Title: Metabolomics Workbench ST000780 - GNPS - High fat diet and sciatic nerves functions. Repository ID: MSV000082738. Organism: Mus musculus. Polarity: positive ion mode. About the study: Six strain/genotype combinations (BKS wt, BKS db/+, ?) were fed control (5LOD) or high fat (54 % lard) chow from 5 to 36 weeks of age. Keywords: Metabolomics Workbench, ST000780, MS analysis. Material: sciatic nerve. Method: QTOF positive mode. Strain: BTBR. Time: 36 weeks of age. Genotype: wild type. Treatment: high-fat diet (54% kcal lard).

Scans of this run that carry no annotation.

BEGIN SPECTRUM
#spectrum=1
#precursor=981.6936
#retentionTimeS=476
184.073  15 / 769.658  2 / 787.667  100 / 813.686  1 / 981.693  22
END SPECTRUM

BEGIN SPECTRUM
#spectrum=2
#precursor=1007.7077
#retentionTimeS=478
184.074  13 / 795.676  1 / 813.683  100 / 1007.711  20
END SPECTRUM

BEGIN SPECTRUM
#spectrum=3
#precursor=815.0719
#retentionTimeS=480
86.097  2 / 125.000  4 / 184.073  98 / 185.076  20 / 252.269  5 / 264.269  29 / 265.272  2 / 278.284  1
282.278  3 / 370.368  3 / 604.603  11 / 605.601  1 / 616.603  53 / 617.607  6 / 618.616  7 / 634.614  55
635.619  7 / 652.624  5 / 796.666  100 / 797.669  17 / 812.067  3
END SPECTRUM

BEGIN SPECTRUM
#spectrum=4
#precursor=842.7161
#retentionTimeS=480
59.063  4 / 184.073  3 / 264.269  4 / 586.589  2 / 604.601  11 / 616.606  1 / 622.614  2 / 644.624  1
661.627  1 / 662.616  1 / 662.641  2 / 680.655  1 / 766.655  25 / 784.667  7 / 824.680  6 / 840.023  1
842.717  100
END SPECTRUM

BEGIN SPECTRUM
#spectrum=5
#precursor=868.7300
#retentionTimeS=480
59.063  5 / 184.073  1 / 264.269  4 / 282.280  1 / 612.602  4 / 614.621  1 / 630.618  17 / 648.627  2
792.672  38 / 810.683  11 / 865.949  1 / 868.733  100
END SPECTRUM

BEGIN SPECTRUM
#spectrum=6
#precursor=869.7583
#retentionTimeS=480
59.063  12 / 264.268  8 / 265.272  4 / 613.611  9 / 630.619  9 / 631.621  40 / 649.629  7 / 792.665  6
792.689  3 / 793.675  100 / 809.647  4 / 810.688  2 / 811.684  27 / 834.690  5 / 852.684  3 / 866.940  3
END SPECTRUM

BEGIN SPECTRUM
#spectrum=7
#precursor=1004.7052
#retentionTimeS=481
116.967  2 / 195.035  29 / 264.267  3 / 410.275  1 / 612.609  3 / 614.619  1 / 630.617  15 / 648.629  3
792.671  44 / 810.593  1 / 810.681  20 / 1004.709  100
END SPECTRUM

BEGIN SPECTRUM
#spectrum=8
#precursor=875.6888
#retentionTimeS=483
352.285  1 / 688.436  1 / 689.644  15 / 690.645  100 / 817.651  9
END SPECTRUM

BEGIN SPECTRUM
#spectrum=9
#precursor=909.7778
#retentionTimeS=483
262.254  7 / 264.270  3 / 490.355  1 / 491.360  1 / 492.367  1 / 493.372  1 / 600.608  1 / 612.608  10
614.625  1 / 630.619  37 / 648.627  5 / 689.634  1 / 690.645  9 / 790.147  1 / 792.669  100 / 810.678  56
849.633  3 / 856.747  1 / 909.785  48
END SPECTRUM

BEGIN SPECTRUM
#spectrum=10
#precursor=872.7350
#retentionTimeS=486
59.063  2 / 184.073  12 / 185.079  1 / 633.631  1 / 634.626  2 / 650.633  1 / 651.646  2 / 652.650  3
675.643  2 / 687.627  99 / 693.657  3 / 796.666  4 / 812.670  2 / 813.674  3 / 813.698  1 / 814.685  52
855.711  4 / 869.878  1 / 872.727  100
END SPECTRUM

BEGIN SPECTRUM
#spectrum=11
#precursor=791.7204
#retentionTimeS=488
125.000  3 / 184.073  100 / 185.076  31 / 186.077  13 / 491.371  2 / 492.378  3 / 493.388  1 / 494.392  2
602.521  2 / 606.550  14 / 789.148  4
END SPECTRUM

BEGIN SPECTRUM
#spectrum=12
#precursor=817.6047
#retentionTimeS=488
86.097  2 / 124.999  5 / 184.073  100 / 185.076  36 / 186.077  6 / 619.618  2 / 620.613  2 / 636.627  3
637.630  16 / 654.636  4 / 655.642  22 / 782.669  6 / 799.674  8 / 800.682  4 / 815.036  11
END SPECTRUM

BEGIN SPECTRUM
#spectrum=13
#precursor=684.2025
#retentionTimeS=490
73.049  1 / 147.067  1 / 207.033  3 / 221.088  5 / 264.276  1 / 267.005  3 / 281.053  3 / 295.100  1
295.115  1 / 324.985  1 / 341.018  18 / 355.071  12 / 359.038  2 / 400.991  2 / 415.040  1 / 429.090  23
445.139  1 / 475.012  1 / 489.056  1 / 684.198  100
END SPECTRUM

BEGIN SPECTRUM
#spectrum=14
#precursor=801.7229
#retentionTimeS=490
86.098  2 / 125.001  4 / 184.075  100 / 264.270  8 / 265.273  9 / 266.277  5 / 591.611  1 / 600.606  1
601.611  2 / 602.610  3 / 603.615  8 / 605.629  1 / 618.617  1 / 619.621  8 / 620.625  9 / 621.627  21
639.636  3 / 659.598  2 / 660.601  27 / 781.669  3 / 782.675  2 / 783.677  85 / 799.117  6
END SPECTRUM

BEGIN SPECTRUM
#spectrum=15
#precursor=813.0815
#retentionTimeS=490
184.074  43 / 262.254  2 / 263.256  1 / 264.268  2 / 266.284  3 / 284.296  6 / 302.307  2 / 614.621  5
631.623  1 / 632.631  84 / 633.635  7 / 650.642  100 / 651.648  11 / 753.605  1 / 794.676  13 / 795.674  3
END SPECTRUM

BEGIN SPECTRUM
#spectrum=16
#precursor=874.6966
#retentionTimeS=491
184.074  4 / 339.290  1 / 352.285  2 / 425.398  1 / 687.428  2 / 689.639  100 / 816.645  37
END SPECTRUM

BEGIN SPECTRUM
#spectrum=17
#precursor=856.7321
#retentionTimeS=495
59.062  3 / 264.269  4 / 265.271  1 / 292.299  1 / 293.305  1 / 339.289  1 / 395.351  1 / 600.604  2
618.619  7 / 636.627  1 / 645.632  1 / 646.640  1 / 656.628  1 / 657.635  2 / 658.640  8 / 659.597  3
660.652  1 / 674.643  1 / 675.645  3 / 676.650  10 / 677.608  1 / 694.663  2 / 780.669  18 / 798.680  5
838.703  36 / 839.719  1 / 856.731  100
END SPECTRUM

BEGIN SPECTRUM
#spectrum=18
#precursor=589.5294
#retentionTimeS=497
59.063  57 / 298.351  5 / 307.307  1 / 550.626  46 / 589.530  100
END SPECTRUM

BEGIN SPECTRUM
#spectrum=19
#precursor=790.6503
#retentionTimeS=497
125.000  2 / 184.073  100 / 185.076  17 / 186.078  1 / 491.373  31 / 493.388  23 / 517.386  2 / 601.517  24
605.547  12 / 649.603  4 / 773.623  3 / 788.146  3
END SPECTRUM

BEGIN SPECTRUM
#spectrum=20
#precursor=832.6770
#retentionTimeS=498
184.073  2 / 252.268  2 / 264.268  7 / 265.271  8 / 266.274  5 / 282.281  2 / 384.383  2 / 618.613  3
620.620  2 / 621.628  2 / 622.636  3 / 630.611  5 / 631.617  3 / 632.623  19 / 633.624  9 / 634.627  17
648.621  5 / 649.627  4 / 650.634  14 / 651.632  10 / 652.639  19 / 670.658  3 / 689.643  23 / 810.677  4
812.685  7 / 813.689  4 / 814.693  100 / 815.671  2
END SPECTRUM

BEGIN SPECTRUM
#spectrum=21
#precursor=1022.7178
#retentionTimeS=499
116.968  2 / 195.036  43 / 264.269  1 / 630.617  5 / 632.631  1 / 648.625  8 / 666.631  1 / 810.681  25
828.691  7 / 1022.719  100
END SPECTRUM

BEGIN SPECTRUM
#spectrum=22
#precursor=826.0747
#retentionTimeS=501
184.073  2 / 250.253  1 / 262.252  13 / 263.256  9 / 264.270  2 / 265.270  1 / 276.269  2 / 277.272  1
615.624  2 / 626.623  3 / 627.625  12 / 628.621  2 / 629.640  2 / 642.613  2 / 644.628  5 / 645.636  38
646.647  8 / 662.646  1 / 663.640  4 / 664.660  10 / 685.612  4 / 766.604  4 / 790.642  1 / 807.686  100
808.687  7
END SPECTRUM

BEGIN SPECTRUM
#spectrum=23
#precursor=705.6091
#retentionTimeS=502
59.062  18 / 135.118  3 / 184.071  9 / 261.216  7 / 263.236  4 / 405.305  17 / 406.302  22 / 407.314  96
408.319  100 / 409.330  26 / 410.333  29 / 526.454  3 / 599.472  4 / 599.516  9 / 600.503  88 / 670.551  7
670.575  3 / 688.547  24 / 688.571  29
END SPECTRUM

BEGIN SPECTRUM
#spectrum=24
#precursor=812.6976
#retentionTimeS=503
247.242  1 / 252.268  7 / 264.267  24 / 265.334  1 / 282.278  9 / 368.388  6 / 444.331  3 / 602.621  12
614.618  42 / 616.635  14 / 630.608  2 / 632.628  81 / 633.690  1 / 634.279  3 / 650.639  16 / 792.138  5
794.678  100 / 795.870  6 / 795.900  3 / 796.288  5 / 796.339  2 / 796.529  10 / 796.748  8 / 796.960  7
797.171  2 / 797.198  2 / 810.088  2 / 812.689  17
END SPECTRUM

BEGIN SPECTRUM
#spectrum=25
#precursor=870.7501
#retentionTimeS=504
59.063  8 / 184.073  2 / 264.269  8 / 282.278  1 / 602.619  1 / 614.621  8 / 616.637  1 / 632.632  31
650.645  5 / 794.684  67 / 812.695  19 / 867.954  3 / 870.744  100
END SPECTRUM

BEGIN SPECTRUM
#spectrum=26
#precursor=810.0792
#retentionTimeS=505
59.062  2 / 184.074  22 / 252.273  11 / 264.269  61 / 384.386  2 / 390.268  19 / 393.287  9 / 393.338  4
395.344  11 / 419.358  41 / 421.363  33 / 421.384  10 / 444.330  7 / 493.383  7 / 544.365  3 / 618.603  8
618.622  20 / 630.614  100 / 632.611  7 / 632.646  8 / 648.617  12 / 648.647  11 / 668.595  8 / 669.610  40
750.565  6 / 792.631  5 / 792.650  6 / 792.685  20
END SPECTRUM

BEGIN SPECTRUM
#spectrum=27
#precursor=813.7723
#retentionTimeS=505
184.074  4 / 252.269  5 / 253.272  3 / 264.268  18 / 265.271  14 / 282.279  6 / 283.282  4 / 368.389  3
369.392  3 / 603.625  9 / 614.622  10 / 615.623  34 / 616.640  2 / 617.640  10 / 632.631  31 / 633.633  71
650.642  4 / 651.645  15 / 793.137  4 / 794.684  4 / 795.683  100 / 796.874  4 / 797.134  2 / 797.294  4
797.536  8 / 797.755  4 / 797.965  4 / 811.095  2
END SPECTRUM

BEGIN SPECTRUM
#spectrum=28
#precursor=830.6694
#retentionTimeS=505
184.074  13 / 264.269  4 / 265.272  3 / 266.285  2 / 284.295  4 / 384.384  4 / 531.404  1 / 615.626  4
632.631  10 / 633.636  12 / 650.641  54 / 651.646  2 / 666.513  1 / 668.651  100 / 795.687  33 / 812.688  10
813.698  17 / 830.676  63
END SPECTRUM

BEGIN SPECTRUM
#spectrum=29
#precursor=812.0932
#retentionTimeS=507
252.269  3 / 264.269  23 / 282.279  4 / 368.389  2 / 602.622  3 / 614.623  21 / 616.638  4 / 632.633  58
650.645  8 / 794.684  100
END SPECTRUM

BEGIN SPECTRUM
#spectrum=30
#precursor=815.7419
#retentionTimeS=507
86.099  4 / 104.108  2 / 125.001  9 / 166.063  2 / 184.074  100 / 184.852  5 / 184.866  3 / 184.963  7
185.070  7 / 185.170  5 / 264.270  6 / 265.272  6 / 266.275  3 / 614.619  3 / 615.624  2 / 616.628  2
617.631  4 / 632.635  2 / 633.634  4 / 634.638  6 / 635.643  13 / 653.654  3 / 738.614  2 / 795.685  2
796.691  1 / 797.690  75 / 813.085  15
END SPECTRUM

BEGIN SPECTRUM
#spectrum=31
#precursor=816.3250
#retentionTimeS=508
86.099  3 / 125.001  6 / 184.074  100 / 185.077  21 / 264.269  1 / 265.273  1 / 634.639  1 / 635.646  2
797.693  7 / 798.695  12 / 814.083  4
END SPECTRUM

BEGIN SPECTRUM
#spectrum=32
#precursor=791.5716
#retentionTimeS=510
116.968  5 / 184.074  9 / 185.077  2 / 186.078  1 / 195.036  100 / 369.330  1 / 370.340  2 / 493.391  2
593.591  1 / 594.589  5 / 605.547  2 / 606.551  22 / 612.597  4
END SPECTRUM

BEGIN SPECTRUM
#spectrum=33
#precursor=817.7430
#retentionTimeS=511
86.098  2 / 125.000  6 / 184.073  100 / 185.076  52 / 186.078  22 / 195.036  3 / 635.650  4 / 636.653  5
637.658  9 / 653.661  4 / 654.664  7 / 655.668  15 / 799.695  15 / 815.083  9
END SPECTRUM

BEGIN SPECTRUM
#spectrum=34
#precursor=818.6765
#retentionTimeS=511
125.000  3 / 184.074  100 / 185.076  38 / 186.078  25 / 187.081  3 / 195.035  3 / 519.402  5 / 521.418  4
601.518  4 / 633.579  8 / 636.655  2 / 637.656  2 / 638.661  4 / 654.665  3 / 655.668  3 / 656.672  6
760.584  7 / 800.699  7 / 816.086  5
END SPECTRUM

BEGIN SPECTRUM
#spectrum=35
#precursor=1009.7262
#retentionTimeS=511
184.073  13 / 815.696  100 / 1009.726  21
END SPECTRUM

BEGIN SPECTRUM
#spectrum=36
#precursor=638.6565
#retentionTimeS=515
59.063  21 / 71.091  2 / 239.234  2 / 264.278  4 / 265.258  1 / 282.280  3 / 313.272  5 / 313.291  5
319.271  1 / 337.274  10 / 339.286  36 / 341.309  27 / 523.481  7 / 562.587  4 / 579.531  25 / 579.559  2
579.577  3 / 580.622  2 / 603.528  43 / 603.553  5 / 603.586  2 / 620.581  3 / 620.606  4 / 621.309  5
621.536  5 / 638.655  100
END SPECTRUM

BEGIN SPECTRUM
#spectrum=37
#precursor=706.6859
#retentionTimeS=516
59.063  6 / 121.102  1 / 123.119  1 / 184.074  4 / 245.227  3 / 247.240  2 / 263.239  7 / 265.254  3
337.277  2 / 339.293  2 / 407.315  99 / 409.331  99 / 421.331  4 / 435.348  33 / 437.359  1 / 509.486  1
573.486  43 / 587.503  3 / 601.518  100 / 607.619  3 / 629.540  2 / 671.547  2 / 689.573  20 / 704.311  2
704.350  2
END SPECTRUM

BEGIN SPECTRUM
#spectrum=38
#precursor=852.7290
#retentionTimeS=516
184.074  3 / 264.270  1 / 278.283  1 / 292.301  1 / 425.398  10 / 491.376  3 / 493.388  31 / 495.401  2
603.532  10 / 654.653  2 / 669.578  1 / 672.665  6 / 711.627  100 / 757.634  2 / 793.578  3 / 817.690  8
834.712  16 / 838.689  2 / 849.918  1
END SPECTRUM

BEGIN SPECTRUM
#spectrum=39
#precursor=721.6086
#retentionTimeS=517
59.063  18 / 184.074  2 / 321.214  2 / 580.534  6 / 605.560  1 / 606.550  16 / 631.554  1 / 661.477  1
661.497  1 / 661.523  1 / 703.682  1 / 704.513  2 / 704.541  1 / 719.278  1 / 721.602  100
END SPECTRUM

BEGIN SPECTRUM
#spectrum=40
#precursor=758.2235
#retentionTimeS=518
147.066  2 / 184.074  2 / 207.032  1 / 221.085  3 / 281.051  18 / 295.103  1 / 299.059  1 / 324.991  1
326.968  2 / 335.333  1 / 339.288  2 / 341.018  9 / 355.070  6 / 367.321  2 / 369.132  1 / 395.349  1
415.037  6 / 420.320  1 / 429.089  10 / 503.109  15 / 617.594  1 / 758.222  100
END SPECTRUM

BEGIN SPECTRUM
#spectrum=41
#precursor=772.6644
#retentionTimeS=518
184.073  72 / 264.274  13 / 339.290  15 / 341.306  94 / 359.317  7 / 378.281  20 / 381.336  15 / 383.353  9
390.281  9 / 395.353  54 / 397.332  100 / 434.339  15 / 453.360  12 / 471.374  7 / 498.391  21 / 499.380  12
518.360  7 / 553.515  8 / 574.556  24 / 592.563  21 / 607.564  18 / 631.601  19 / 631.636  8 / 737.630  70
754.617  62 / 755.633  23 / 755.662  9 / 770.201  8
END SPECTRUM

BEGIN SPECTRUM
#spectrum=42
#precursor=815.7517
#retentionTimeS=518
86.098  4 / 104.108  1 / 125.000  8 / 166.062  2 / 184.073  100 / 184.851  3 / 184.866  1 / 184.963  8
185.070  3 / 185.168  3 / 264.268  1 / 266.284  1 / 284.295  3 / 285.299  2 / 302.306  2 / 368.390  2
369.392  2 / 614.620  2 / 617.640  3 / 634.648  11 / 635.651  49 / 652.658  18 / 653.661  90 / 738.608  2
797.688  27 / 813.082  14
END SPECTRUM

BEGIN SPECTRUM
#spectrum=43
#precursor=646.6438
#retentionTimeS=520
252.269  2 / 264.269  29 / 266.278  1 / 278.283  3 / 280.293  1 / 282.278  5 / 296.293  1 / 361.273  3
382.396  1 / 382.415  1 / 616.618  1 / 616.643  1 / 616.663  1 / 628.634  9 / 644.606  1 / 646.641  100
END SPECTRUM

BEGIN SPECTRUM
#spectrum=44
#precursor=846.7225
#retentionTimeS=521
125.001  4 / 184.074  100 / 185.077  42 / 186.078  16 / 661.611  59 / 666.667  3 / 684.671  6 / 788.615  11
811.680  6 / 843.966  12
END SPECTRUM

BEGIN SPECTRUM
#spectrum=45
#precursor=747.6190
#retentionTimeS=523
59.063  11 / 184.073  8 / 185.074  1 / 264.266  1 / 321.213  1 / 504.331  1 / 553.614  1 / 562.413  1
605.550  1 / 606.548  12 / 630.619  1 / 649.507  1 / 745.173  1 / 747.616  100
END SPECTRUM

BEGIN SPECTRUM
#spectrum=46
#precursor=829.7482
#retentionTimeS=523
125.000  2 / 184.074  100 / 264.269  3 / 265.272  2 / 630.622  2 / 631.622  9 / 632.634  2 / 648.659  6
649.662  31 / 666.674  5 / 667.679  36 / 687.627  3 / 688.632  49 / 794.688  3 / 811.695  43 / 812.691  3
827.053  4
END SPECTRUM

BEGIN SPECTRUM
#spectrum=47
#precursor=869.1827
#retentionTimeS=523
146.981  7 / 184.073  86 / 185.077  6 / 649.646  5 / 662.616  5 / 663.629  5 / 683.573  5 / 683.601  10
684.594  8 / 685.598  26 / 686.607  10 / 709.590  6 / 709.628  5 / 710.614  6 / 807.590  15 / 808.592  17
809.593  43 / 810.569  5 / 810.595  16 / 833.579  7 / 833.610  5 / 834.595  8 / 844.679  82 / 845.680  73
846.690  4 / 866.659  96 / 867.660  100 / 869.180  64
END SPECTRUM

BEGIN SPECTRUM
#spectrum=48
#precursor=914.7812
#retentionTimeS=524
59.063  2 / 184.074  3 / 653.664  1 / 658.645  1 / 676.658  2 / 687.624  1 / 729.666  1 / 765.584  1
811.544  2 / 811.573  1 / 815.703  4 / 827.574  1 / 838.710  7 / 854.593  9 / 856.673  32 / 870.691  1
878.710  2 / 879.738  1 / 897.755  1 / 914.775  100
END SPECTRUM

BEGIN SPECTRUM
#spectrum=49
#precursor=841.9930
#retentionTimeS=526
184.074  18 / 264.268  2 / 265.272  1 / 292.300  13 / 293.303  9 / 310.311  1 / 631.655  2 / 642.654  2
643.656  12 / 645.674  2 / 658.637  1 / 660.663  6 / 661.667  39 / 679.676  6 / 778.605  1 / 779.608  1
780.621  1 / 782.627  3 / 815.696  3 / 816.702  3 / 817.712  4 / 823.719  100 / 837.679  5 / 838.683  8
839.687  8
END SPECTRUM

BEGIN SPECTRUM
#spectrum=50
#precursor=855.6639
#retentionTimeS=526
184.073  25 / 522.423  1 / 658.646  1 / 661.613  3 / 683.594  7 / 713.649  1 / 714.648  17 / 796.597  3
807.587  14 / 817.713  3 / 818.708  2 / 837.693  2 / 839.695  5 / 840.701  4 / 844.678  100 / 845.683  6
END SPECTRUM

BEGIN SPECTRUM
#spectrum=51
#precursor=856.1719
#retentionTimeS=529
146.981  2 / 184.074  33 / 185.078  2 / 252.269  2 / 264.268  10 / 292.300  5 / 562.423  1 / 646.647  6
658.647  37 / 660.664  5 / 661.607  4 / 662.624  2 / 676.660  34 / 683.594  8 / 684.597  3 / 694.660  2
714.635  3 / 761.511  2 / 780.623  2 / 807.591  10 / 808.596  8 / 838.711  100 / 840.703  2 / 841.695  2
844.677  75 / 845.679  74 / 846.672  1 / 856.175  47
END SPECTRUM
